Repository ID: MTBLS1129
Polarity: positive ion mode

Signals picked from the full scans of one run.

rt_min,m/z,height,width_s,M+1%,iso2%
1.63,255.006,3.7e3,3,-,-
1.66,241.979,3.4e3,5,-,-
1.66,157.104,3.6e3,5,-,-
1.67,182.983,3.3e3,3,-,-
1.67,325.917,3.4e3,41,-,-
1.68,146.976,3.5e3,14,-,-
1.69,272.933,5.0e3,2,-,-
1.69,126.995,4.2e3,3,-,-
1.69,236.999,4.1e3,3,-,-
1.70,203.034,1.0e4,23,-,-
1.71,128.019,2.4e4,53,-,-
1.71,195.961,5.0e3,13,-,-
1.71,220.023,7.9e3,17,-,-
1.72,273.955,1.4e4,26,-,-
1.72,232.927,5.8e3,15,-,-
1.72,160.987,1.5e4,53,-,-
1.72,290.945,9.1e3,51,-,-
1.72,187.056,6.6e3,51,-,-
1.74,257.975,7.1e3,11,24,-
1.74,162.007,5.0e3,52,-,-
1.74,218.977,4.7e3,6,-,-
1.75,118.122,1.1e4,49,-,-
1.75,257.979,7.0e3,3,-,-
1.75,79.018,8.4e3,51,-,-
1.75,185.559,4.0e3,51,-,-
1.76,176.555,4.4e3,14,-,-
1.76,112.050,6.5e3,2,-,-
1.76,334.027,6.5e3,4,29,-
1.76,255.010,3.5e3,8,-,-
1.77,334.032,6.1e3,4,-,-
1.77,293.073,1.3e4,4,13,-
1.77,123.054,9.6e3,2,-,-
1.78,134.117,1.3e4,8,8,-
1.78,257.975,7.5e3,8,-,-
1.78,275.073,4.4e3,2,-,-
1.79,255.942,8.2e3,3,-,-
1.79,239.966,4.3e3,28,-,-
1.80,453.122,3.8e3,4,19,-
1.80,431.136,3.3e3,3,-,-
1.81,292.484,6.1e3,3,-,-
